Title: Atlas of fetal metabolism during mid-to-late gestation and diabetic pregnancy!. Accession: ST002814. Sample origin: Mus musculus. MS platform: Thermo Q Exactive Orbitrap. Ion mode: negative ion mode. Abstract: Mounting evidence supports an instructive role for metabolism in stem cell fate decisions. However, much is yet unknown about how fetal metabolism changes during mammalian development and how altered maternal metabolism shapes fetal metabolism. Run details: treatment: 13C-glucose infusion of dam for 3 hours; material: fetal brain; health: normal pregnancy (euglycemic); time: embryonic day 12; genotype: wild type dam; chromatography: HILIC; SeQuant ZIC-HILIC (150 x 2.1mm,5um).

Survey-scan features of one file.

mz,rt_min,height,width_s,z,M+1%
547.204,6.02,5.8e4,28,1,30
114.050,6.02,5.3e4,25,-,-
167.011,6.02,4.6e4,19,-,-
282.082,6.02,4.3e4,22,-,-
354.081,6.02,3.6e4,19,-,-
399.094,6.02,3.4e4,13,-,-
238.005,6.02,3.3e4,15,-,-
229.046,6.02,3.1e4,22,-,-
369.096,6.02,3.0e4,19,-,-
114.018,6.02,2.9e4,47,-,-
180.091,6.02,2.8e4,19,-,-
215.102,6.02,2.7e4,22,-,-
333.010,6.02,2.7e4,13,-,-
178.053,6.02,2.1e4,16,-,-
295.082,6.08,1.9e5,28,1,16
137.035,6.08,1.4e5,22,-,-
211.037,6.08,9.4e4,25,-,-
96.976,6.08,6.3e4,248,-,-
338.002,6.08,3.8e4,12,-,-
252.064,6.08,3.4e4,25,-,-
162.039,6.08,2.9e4,60,-,-
552.256,6.08,2.5e4,12,-,-
180.037,6.08,2.2e4,16,-,-
160.023,6.08,2.0e4,130,-,-
273.027,6.08,2.0e4,12,-,-
195.049,6.08,2.0e4,34,-,-
287.096,6.08,1.9e4,18,-,-
166.031,6.08,1.9e4,15,-,-
311.113,6.08,1.6e4,12,-,-
171.998,6.08,1.6e4,15,-,-
129.037,6.08,1.5e4,31,-,-
240.122,6.08,1.5e4,16,-,-
550.214,6.08,1.2e4,12,-,-
341.169,6.13,2.2e5,15,1,16
206.029,6.13,1.2e5,101,-,-
159.039,6.13,9.3e4,22,-,-
159.075,6.13,7.3e4,22,-,-
363.151,6.13,6.9e4,15,-,-
182.954,6.13,6.2e4,117,-,-
339.190,6.13,5.4e4,15,-,-
294.086,6.13,4.6e4,28,-,-
356.063,6.13,4.5e4,15,-,-
141.065,6.13,4.0e4,22,-,-
175.071,6.13,3.1e4,25,-,-
220.081,6.13,2.8e4,28,-,-
184.951,6.13,2.4e4,54,-,-
325.142,6.13,2.3e4,28,-,-
331.068,6.13,2.0e4,15,-,-
304.078,6.13,1.9e4,12,-,-
205.070,6.13,1.8e4,19,-,-
255.034,6.13,1.7e4,19,-,-
237.060,6.13,1.5e4,15,-,-
262.143,6.13,1.2e4,54,-,-
245.112,6.18,1.3e5,21,-,-
118.049,6.18,5.0e4,50,-,-
160.059,6.18,4.8e4,19,-,-
502.274,6.18,3.5e4,12,-,-
355.050,6.18,3.5e4,28,-,-
193.034,6.18,3.3e4,28,-,-
361.123,6.18,3.0e4,37,-,-
347.056,6.18,2.3e4,12,-,-
258.073,6.18,2.3e4,22,-,-
232.092,6.18,1.7e4,22,-,-
224.055,6.18,1.5e4,15,-,-
160.947,6.18,1.3e4,28,-,-
73.028,6.23,1.8e5,25,-,-
141.015,6.23,1.6e5,22,-,-
327.157,6.23,1.3e5,22,-,-
120.065,6.23,6.7e4,18,-,-
83.012,6.23,6.3e4,32,-,-
365.118,6.23,5.7e4,15,-,-
347.107,6.23,5.4e4,15,-,-
204.086,6.23,4.6e4,22,-,-
264.088,6.23,4.0e4,18,-,-
195.073,6.23,3.8e4,19,-,-
224.997,6.23,3.6e4,22,-,-
290.059,6.23,3.5e4,18,-,-
290.067,6.23,3.4e4,18,-,-
201.123,6.23,3.1e4,15,-,-
184.988,6.23,2.6e4,35,-,-
101.034,6.23,2.5e4,16,-,-
97.025,6.23,2.2e4,18,-,-
238.048,6.23,2.0e4,21,-,-
209.065,6.23,1.8e4,12,-,-
401.121,6.23,1.8e4,12,-,-
114.956,6.23,1.5e4,207,-,-
265.029,6.23,1.3e4,12,-,-
291.064,6.23,1.3e4,15,-,-
99.043,6.28,2.1e5,25,-,-
262.128,6.28,1.8e5,19,1,11
160.096,6.28,1.1e5,19,-,-
185.005,6.28,9.3e4,22,-,-
203.102,6.28,8.4e4,19,-,-
225.036,6.28,8.4e4,19,-,-
383.201,6.28,7.9e4,19,-,-
410.175,6.28,6.4e4,12,-,-
381.222,6.28,6.3e4,19,-,-
544.305,6.28,5.6e4,15,-,-
542.325,6.28,5.1e4,15,-,-
334.196,6.28,4.4e4,15,-,-
206.101,6.28,3.6e4,22,-,-
304.099,6.28,3.1e4,22,-,-
260.149,6.28,2.6e4,12,-,-
183.027,6.28,2.5e4,76,-,-
344.130,6.28,2.4e4,15,-,-
94.991,6.28,2.4e4,165,-,-
139.036,6.28,2.1e4,18,-,-
365.190,6.28,1.8e4,12,-,-
200.979,6.28,1.3e4,15,-,-
135.034,6.33,1.2e5,35,-,-
173.080,6.33,1.0e5,22,-,-
345.101,6.33,1.0e5,16,-,-
309.044,6.33,8.5e4,28,-,-
236.076,6.33,8.1e4,38,-,-
135.043,6.33,8.1e4,19,-,-
178.107,6.33,5.0e4,22,-,-
135.035,6.33,4.3e4,26,-,-
135.036,6.33,3.8e4,16,-,-
356.117,6.33,3.7e4,34,-,-
157.010,6.33,3.4e4,13,-,-
191.054,6.33,2.7e4,25,-,-
259.042,6.33,2.4e4,13,-,-
310.076,6.33,1.3e4,13,-,-
135.011,6.38,1.6e5,31,-,-
135.024,6.38,1.5e5,25,-,-
278.055,6.38,1.3e5,16,-,-
135.023,6.38,1.2e5,31,-,-
315.091,6.38,1.1e5,19,1,24
135.033,6.38,9.8e4,41,-,-
293.047,6.38,8.6e4,16,-,-
296.133,6.38,6.8e4,19,-,-
135.018,6.38,5.3e4,26,-,-
326.071,6.38,4.0e4,25,-,-
135.049,6.38,3.6e4,31,-,-
190.012,6.38,3.1e4,22,-,-
353.087,6.38,2.8e4,19,-,-
322.080,6.38,2.7e4,13,-,-
178.070,6.38,2.6e4,19,-,-
332.123,6.38,2.6e4,13,-,-
267.023,6.38,2.6e4,13,-,-
144.101,6.38,2.0e4,19,-,-
303.056,6.44,2.0e5,16,-,-
271.065,6.44,1.6e5,16,-,-
135.045,6.44,1.3e5,44,-,-
323.077,6.44,1.1e5,19,1,20
142.915,6.44,9.5e4,16,-,-
140.917,6.44,9.0e4,19,-,-
135.070,6.44,4.8e4,38,-,-
346.115,6.44,2.8e4,25,-,-
309.061,6.44,2.6e4,16,-,-
252.934,6.44,2.5e4,23,-,-
240.022,6.44,1.8e4,13,-,-
146.080,6.49,2.2e5,20,-,-
192.986,6.49,8.8e4,16,-,-
308.993,6.49,5.7e4,29,-,-
209.068,6.49,3.6e4,13,-,-
406.126,6.49,3.6e4,29,-,-
206.787,6.49,3.5e4,13,-,-
194.983,6.49,3.3e4,16,-,-
194.093,6.49,3.3e4,13,-,-
135.039,6.49,3.3e4,26,-,-
256.058,6.49,3.2e4,16,-,-
335.040,6.49,2.8e4,16,-,-
254.931,6.49,2.7e4,26,-,-
252.053,6.49,2.4e4,16,-,-
80.915,6.55,2.0e5,29,-,-
316.001,6.55,1.9e5,20,-,-
317.999,6.55,1.9e5,20,-,-
78.917,6.55,1.8e5,29,-,-
174.039,6.55,1.4e5,35,-,-
258.981,6.55,1.2e5,20,-,-
260.978,6.55,9.5e4,23,-,-
226.037,6.55,9.2e4,23,-,-
214.954,6.55,8.8e4,16,-,-
132.866,6.55,7.6e4,45,-,-
216.952,6.55,7.3e4,16,-,-
254.032,6.55,5.9e4,13,-,-
230.070,6.55,5.7e4,13,-,-
282.117,6.55,5.5e4,29,-,-
96.971,6.55,4.8e4,16,-,-
307.065,6.55,4.4e4,23,-,-
134.863,6.55,4.2e4,39,-,-
359.046,6.55,4.1e4,16,-,-
256.028,6.55,4.0e4,13,-,-
269.960,6.55,3.8e4,26,-,-
200.054,6.55,3.0e4,23,-,-
303.000,6.55,2.9e4,13,-,-
96.964,6.55,2.8e4,13,-,-
428.101,6.55,2.6e4,19,-,-
288.991,6.55,2.6e4,22,-,-
292.003,6.55,2.5e4,20,-,-
159.540,6.55,2.3e4,13,-,-
136.861,6.55,2.1e4,29,-,-
205.036,6.55,2.1e4,16,-,-
182.980,6.55,2.0e4,31,-,-
164.834,6.60,2.2e5,19,-,-
94.923,6.60,1.9e5,22,-,-
330.917,6.60,1.3e5,16,-,-
221.051,6.60,1.1e5,39,-,-
347.101,6.60,9.9e4,23,-,-
96.978,6.60,9.6e4,19,-,-
312.906,6.60,9.5e4,19,-,-
134.893,6.60,9.3e4,32,-,-
196.063,6.60,9.1e4,26,-,-
152.882,6.60,5.9e4,19,-,-
130.955,6.60,5.7e4,16,-,-
332.913,6.60,5.4e4,16,-,-
96.957,6.60,5.2e4,29,-,-
218.041,6.60,5.1e4,19,-,-
96.965,6.60,4.9e4,19,-,-
314.903,6.60,4.8e4,16,-,-
96.920,6.60,4.7e4,19,-,-
201.800,6.60,4.6e4,26,-,-
139.982,6.60,4.5e4,26,-,-
218.939,6.60,4.5e4,19,-,-
136.876,6.60,4.2e4,19,-,-
273.099,6.60,4.1e4,26,-,-
138.873,6.60,4.1e4,19,-,-
158.845,6.60,3.8e4,16,-,-
223.048,6.60,3.8e4,39,-,-
245.005,6.60,3.6e4,36,-,-
220.936,6.60,3.1e4,19,-,-
74.960,6.60,3.1e4,29,-,-
168.834,6.60,2.8e4,23,-,-
203.054,6.60,2.7e4,22,-,-
311.910,6.60,2.7e4,13,-,-
166.831,6.60,2.3e4,13,-,-
110.897,6.60,2.2e4,16,-,-
227.005,6.60,2.2e4,26,-,-
342.072,6.60,2.1e4,13,-,-
191.046,6.60,2.0e4,13,-,-
211.082,6.60,2.0e4,26,-,-
216.086,6.60,1.9e4,64,-,-
191.065,6.60,1.7e4,16,-,-
265.000,6.60,1.5e4,13,-,-
214.994,6.65,7.4e4,33,-,-
306.011,6.65,7.0e4,23,-,-
294.991,6.65,6.2e4,42,-,-
150.885,6.65,5.5e4,19,-,-
170.831,6.65,4.8e4,26,-,-
417.177,6.65,3.4e4,26,-,-
269.013,6.65,3.4e4,23,-,-
361.972,6.65,3.4e4,13,-,-
227.031,6.65,3.3e4,36,-,-
363.969,6.65,3.1e4,16,-,-
154.879,6.65,2.2e4,13,-,-
280.102,6.71,1.9e5,19,1,31
161.007,6.71,1.9e5,29,-,-
572.076,6.71,1.7e5,23,1,26
250.091,6.71,1.6e5,19,-,-
262.994,6.71,1.5e5,19,-,-
260.996,6.71,1.3e5,19,-,-
254.880,6.71,1.1e5,23,-,-
252.882,6.71,1.1e5,26,-,-
304.014,6.71,1.0e5,23,-,-
326.063,6.71,9.0e4,19,-,-
299.991,6.71,9.0e4,16,-,-
286.122,6.71,6.9e4,19,-,-
253.102,6.71,6.5e4,19,-,-
256.112,6.71,6.4e4,19,-,-
251.095,6.71,5.7e4,19,-,-
325.092,6.71,5.4e4,19,-,-
348.085,6.71,5.1e4,29,-,-
286.068,6.71,4.6e4,19,-,-
180.989,6.71,3.9e4,29,-,-
358.124,6.71,3.5e4,32,-,-
285.534,6.71,3.3e4,16,-,-
232.923,6.71,3.0e4,23,-,-
211.929,6.71,2.9e4,26,-,-
420.105,6.71,2.8e4,13,-,-
289.068,6.71,2.8e4,19,-,-
317.107,6.71,2.8e4,13,-,-
259.057,6.71,2.8e4,26,-,-
216.991,6.71,2.6e4,23,-,-
201.015,6.71,2.4e4,23,-,-
273.945,6.71,2.2e4,22,-,-
293.995,6.71,1.9e4,16,-,-
170.995,6.76,1.6e5,33,-,-
144.004,6.76,1.4e5,29,-,-
286.910,6.76,1.2e5,26,-,-
290.086,6.76,1.0e5,19,-,-
176.054,6.76,9.0e4,19,-,-
225.064,6.76,8.3e4,19,-,-
418.109,6.76,7.7e4,23,-,-
244.021,6.76,6.6e4,26,-,-
220.056,6.76,6.2e4,19,-,-
321.047,6.76,6.1e4,20,-,-
288.907,6.76,5.2e4,23,-,-
182.955,6.76,5.1e4,16,-,-
285.044,6.76,4.0e4,16,-,-
252.098,6.76,3.9e4,16,-,-
185.010,6.76,3.6e4,13,-,-
132.065,6.76,3.4e4,19,-,-
224.011,6.76,3.4e4,16,-,-
364.982,6.76,3.1e4,19,-,-
154.026,6.76,2.5e4,13,-,-
372.968,6.76,2.5e4,26,-,-
227.102,6.76,2.2e4,99,-,-
357.065,6.76,2.1e4,42,-,-
164.953,6.76,2.1e4,274,-,-
290.989,6.76,2.1e4,26,-,-
381.028,6.76,1.7e4,19,-,-
193.011,6.81,1.8e5,13,-,-
189.086,6.81,1.5e5,20,-,-
209.932,6.81,8.6e4,26,-,-
178.005,6.81,8.5e4,16,-,-
247.039,6.81,7.9e4,29,-,-
292.014,6.81,7.6e4,13,-,-
187.090,6.81,6.6e4,23,-,-
216.049,6.81,6.5e4,23,-,-
256.048,6.81,6.4e4,29,-,-
74.023,6.81,6.1e4,23,-,-
72.007,6.81,6.1e4,23,-,-
118.035,6.81,5.8e4,16,-,-
195.009,6.81,5.5e4,16,-,-
319.001,6.81,5.0e4,19,-,-
320.999,6.81,4.6e4,20,-,-
384.117,6.81,4.4e4,17,-,-
300.000,6.81,4.1e4,13,-,-
247.048,6.81,3.9e4,23,-,-
72.991,6.81,3.2e4,39,-,-
263.087,6.81,3.0e4,16,-,-
378.094,6.81,3.0e4,26,-,-
216.028,6.81,2.9e4,20,-,-
143.554,6.81,2.9e4,17,-,-
318.010,6.81,2.9e4,13,-,-
249.056,6.81,2.9e4,23,-,-
210.032,6.81,2.8e4,39,-,-
226.955,6.81,2.8e4,19,-,-
114.029,6.81,2.7e4,13,-,-
226.985,6.81,2.3e4,19,-,-
331.070,6.81,2.2e4,13,-,-
308.055,6.81,1.9e4,16,-,-
391.107,6.87,2.2e5,17,-,-
299.023,6.87,2.1e5,23,-,-
385.113,6.87,1.4e5,16,-,-
395.010,6.87,9.3e4,16,-,-
322.093,6.87,7.7e4,17,-,-
369.014,6.87,7.3e4,13,-,-
300.128,6.87,6.9e4,16,-,-
177.039,6.87,6.0e4,20,-,-
198.059,6.87,5.8e4,20,-,-
146.044,6.87,5.2e4,23,-,-
377.128,6.87,4.5e4,13,-,-
298.027,6.87,4.0e4,13,-,-
274.176,6.87,3.8e4,16,-,-
179.017,6.87,3.5e4,16,-,-
182.020,6.87,2.4e4,14,-,-
130.013,6.87,2.3e4,83,-,-
139.005,6.87,2.0e4,32,-,-
435.132,6.92,2.2e5,14,-,-
181.964,6.92,2.1e5,10,-,-
297.971,6.92,1.9e5,13,-,-
399.092,6.92,1.5e5,17,-,-
310.076,6.92,1.4e5,20,-,-
239.075,6.92,1.4e5,23,-,-
376.999,6.92,1.4e5,17,-,-
195.078,6.92,1.4e5,20,-,-
195.058,6.92,1.2e5,20,-,-
381.070,6.92,1.2e5,23,-,-
201.069,6.92,8.9e4,20,-,-
195.057,6.92,7.8e4,17,-,-
443.118,6.92,6.7e4,17,-,-
431.101,6.92,5.7e4,17,-,-
298.112,6.92,5.5e4,17,-,-
229.081,6.92,4.6e4,41,-,-
292.065,6.92,4.2e4,20,-,-
195.032,6.92,3.6e4,20,-,-
398.096,6.92,3.5e4,14,-,-
375.112,6.92,3.4e4,20,-,-
507.146,6.92,3.3e4,13,-,-
376.003,6.92,3.0e4,13,-,-
212.003,6.92,2.5e4,14,-,-
401.055,6.92,2.4e4,26,-,-
521.030,6.98,1.7e5,13,-,-
190.030,6.98,1.0e5,23,-,-
306.084,6.98,1.0e5,16,-,-
646.044,6.98,9.4e4,13,-,-
413.132,6.98,8.8e4,13,-,-
231.097,6.98,7.7e4,32,-,-
396.016,6.98,6.2e4,16,-,-
143.033,6.98,5.3e4,87,-,-
585.120,6.98,5.2e4,13,-,-
341.070,6.98,5.1e4,50,-,-
195.023,6.98,4.9e4,14,-,-
195.028,6.98,3.9e4,16,-,-
302.071,6.98,2.9e4,23,-,-
195.086,6.98,2.4e4,14,-,-
221.065,6.98,2.0e4,13,-,-
320.063,7.04,1.8e5,37,-,-
182.971,7.04,6.5e4,17,-,-
222.060,7.04,5.5e4,19,-,-
314.017,7.04,5.4e4,22,-,-
383.098,7.04,5.3e4,17,-,-
182.979,7.04,3.0e4,16,-,-
207.988,7.09,8.8e4,25,-,-
811.581,7.09,7.7e4,12,-,-
168.041,7.09,7.1e4,28,-,-
881.160,7.09,5.2e4,19,-,-
198.006,7.09,4.8e4,22,-,-
